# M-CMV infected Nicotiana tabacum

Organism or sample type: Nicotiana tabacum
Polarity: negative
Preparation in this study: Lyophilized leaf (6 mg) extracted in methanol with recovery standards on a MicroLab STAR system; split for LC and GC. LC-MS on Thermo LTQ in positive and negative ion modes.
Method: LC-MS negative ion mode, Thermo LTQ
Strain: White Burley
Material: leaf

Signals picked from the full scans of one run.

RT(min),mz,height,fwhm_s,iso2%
2.37,445.4,7.4e2,4,-
2.38,356.2,6.5e2,8,-
2.39,390.2,1.4e3,3,-
2.39,406.2,6.5e2,4,-
2.39,404.2,6.1e2,14,-
2.39,420.4,5.1e2,15,-
2.39,350.2,3.5e3,2,-
2.39,414.2,1.1e3,3,-
2.39,419.2,9.9e2,3,-
2.39,277.2,8.7e2,3,-
2.39,431.1,8.5e2,3,-
2.39,371.2,7.2e2,4,-
2.39,415.1,7.0e2,2,-
2.39,238.1,6.2e2,8,-
2.40,160.2,1.2e3,17,-
2.40,323.1,1.1e3,3,-
2.41,367.1,1.4e3,7,-
2.41,345.1,1.2e3,2,-
2.41,321.1,9.5e2,3,-
2.41,362.1,8.3e2,2,-
2.41,385.1,7.9e2,4,-
2.41,364.4,7.7e2,4,-
2.41,482.3,7.5e2,3,-
2.42,146.0,4.3e3,44,-
2.42,354.1,1.2e3,2,-
2.42,383.2,8.6e2,5,-
2.43,163.0,4.9e3,5,-
2.43,441.3,8.7e2,3,-
2.43,459.4,6.3e2,8,-
2.43,514.3,5.7e2,12,-
2.44,486.2,1.7e3,3,-
2.45,282.7,1.2e3,6,-
2.45,194.9,3.2e3,3,-
2.45,239.0,1.7e3,4,-
2.46,421.1,4.1e3,2,-
2.46,314.3,7.8e2,7,-
2.46,336.2,7.5e2,3,-
2.47,509.2,8.7e2,4,-
2.47,533.3,6.3e2,4,-
2.48,90.3,4.9e3,5,-
2.48,515.0,1.1e3,2,-
2.48,393.2,7.9e2,3,-
2.48,526.9,6.2e2,2,-
2.48,537.3,5.0e2,8,-
2.49,375.3,1.4e3,4,-
2.49,529.3,7.2e2,5,-
2.49,391.2,6.9e2,3,-
2.50,417.3,2.8e3,3,-
2.50,527.3,1.4e3,2,-
2.50,373.2,7.1e2,4,-
2.50,275.1,6.3e2,6,-
2.50,573.2,5.6e2,2,-
2.50,416.4,8.7e2,3,-
2.50,344.5,6.9e2,4,-
2.51,325.2,7.2e2,7,-
2.51,430.3,5.5e2,8,-
2.52,111.2,1.9e3,5,-
2.52,423.2,1.1e3,3,-
2.52,521.1,1.1e3,3,-
2.52,206.1,1.1e3,2,-
2.53,191.0,2.6e3,3,-
2.53,356.2,7.6e2,2,-
2.53,322.2,7.1e2,5,-
2.53,339.5,6.0e2,3,-
2.53,513.3,5.9e2,8,-
2.54,372.7,6.5e2,4,-
2.55,344.3,2.0e3,3,-
2.56,261.1,2.9e3,2,-
2.56,367.2,2.3e3,3,-
2.56,397.1,1.3e3,3,-
2.56,433.3,1.3e3,3,-
2.56,307.2,1.1e3,3,-
2.56,432.3,5.5e2,9,-
2.57,357.2,1.7e3,2,-
2.57,361.3,1.4e3,4,-
2.57,320.2,1.0e3,3,-
2.57,365.2,9.8e2,3,-
2.57,714.3,8.9e2,2,-
2.58,125.2,4.7e3,3,-
2.58,96.3,1.4e3,5,-
2.58,200.1,1.3e3,3,-
2.58,317.8,7.5e2,5,-
2.58,266.2,5.7e2,7,-
2.59,499.4,2.0e3,3,-
2.59,427.3,8.2e2,4,-
2.59,315.0,8.2e2,9,-
2.59,382.3,6.4e2,6,-
2.59,324.1,5.6e2,4,-
2.61,405.1,2.1e3,2,-
2.61,403.2,5.6e2,7,-
2.61,456.1,5.1e2,3,-
2.61,276.2,5.8e2,3,-
2.62,88.3,4.6e3,8,-
2.62,214.1,2.6e3,3,-
2.62,215.1,1.5e3,3,-
2.62,222.5,1.0e3,4,-
2.62,291.1,7.4e2,6,-
2.62,553.1,5.9e2,2,-
2.63,371.2,2.5e3,2,-
2.63,351.2,1.3e3,3,-
2.63,473.4,6.9e2,5,-
2.63,343.2,6.8e2,3,-
2.63,339.1,5.2e2,5,-
2.64,338.3,6.7e2,4,-
2.65,463.3,2.5e3,2,-
2.65,859.3,1.8e3,2,21
2.65,311.1,1.4e3,2,-
2.65,370.3,1.3e3,3,-
2.65,375.2,1.0e3,3,-
2.65,337.2,9.3e2,4,-
2.65,429.2,8.7e2,6,-
2.65,356.3,6.2e2,8,-
2.65,422.3,6.0e2,5,-
2.65,436.3,5.4e2,3,-
2.66,408.2,1.7e3,2,-
2.66,259.0,1.2e3,5,-
2.66,355.0,1.0e3,3,-
2.66,435.3,9.5e2,3,-
2.66,156.4,6.9e2,4,-
2.66,368.3,6.1e2,2,-
2.66,335.2,6.0e2,6,-
2.66,354.3,5.8e2,5,-
2.67,243.1,1.9e3,3,-
2.67,225.1,2.7e3,3,-
2.67,365.1,2.4e3,2,-
2.67,467.3,2.2e3,2,-
2.67,224.3,1.1e3,4,-
2.67,287.1,7.0e2,3,-
2.67,590.4,5.9e2,3,-
2.67,340.2,5.9e2,8,-
2.68,312.9,5.8e2,9,-
2.68,328.3,5.2e2,13,-
2.69,275.0,1.3e3,3,-
2.69,431.2,1.3e3,3,-
2.69,407.3,1.1e3,4,-
2.69,385.2,1.0e3,3,-
2.69,86.3,8.8e2,12,-
2.69,298.1,7.7e2,4,-
2.69,324.3,7.6e2,5,-
2.69,258.3,6.6e2,6,-
2.70,214.0,3.0e3,3,-
2.70,357.1,9.4e2,3,-
2.70,465.3,8.7e2,3,-
2.70,618.6,6.5e2,3,-
2.70,517.0,5.5e2,5,-
2.70,437.3,5.2e2,5,-
2.71,235.0,2.8e3,3,-
2.71,358.3,5.1e2,8,-
2.72,305.1,2.4e3,2,-
2.72,111.1,1.6e3,8,-
2.72,271.1,1.4e3,2,-
2.72,458.5,7.7e2,2,-
2.72,481.3,1.4e3,9,-
2.72,415.2,1.4e3,3,-
2.72,345.2,1.0e3,3,-
2.72,404.2,8.9e2,3,-
2.72,363.1,7.2e2,4,-
2.72,96.1,5.3e2,2,-
2.73,417.4,1.3e3,3,-
2.74,319.3,3.0e3,3,-
2.74,236.9,1.8e3,11,-
2.74,236.2,1.0e3,10,-
2.74,194.1,6.5e2,6,-
2.74,388.5,6.4e2,4,-
2.74,519.3,5.1e2,18,-
2.75,243.1,3.1e3,2,-
2.75,389.2,2.7e3,3,-
2.75,367.2,2.1e3,3,-
2.75,350.2,1.0e3,3,-
2.75,471.3,8.1e2,6,-
2.75,174.3,7.9e2,3,-
2.75,500.6,6.1e2,3,-
2.76,351.2,1.1e3,3,-
2.76,259.0,1.1e3,4,-
2.76,206.3,9.4e2,13,-
2.77,291.2,1.7e3,2,-
2.77,337.2,1.2e3,3,-
2.77,347.2,1.2e3,2,-
2.77,348.2,6.6e2,2,-
2.77,586.2,5.5e2,3,-
2.77,683.1,4.5e3,3,11
2.77,449.2,1.3e3,7,-
2.77,728.8,7.1e2,3,-
2.78,494.4,1.7e3,2,-
2.78,510.5,5.4e2,4,-
2.78,516.4,5.4e2,5,-
2.79,387.2,1.3e3,2,-
2.79,388.2,1.2e3,4,-
2.79,441.0,1.0e3,2,-
2.79,425.0,8.6e2,4,-
2.79,549.3,7.6e2,3,-
2.80,251.0,1.0e3,12,-
2.80,549.0,6.3e2,5,-
2.81,697.0,3.9e3,3,-
2.82,293.1,2.0e3,3,-
2.82,144.2,1.6e3,27,-
2.82,370.3,1.1e3,2,-
2.83,203.1,3.2e3,4,-
2.83,329.2,1.7e3,3,-
2.83,319.6,6.5e2,5,-
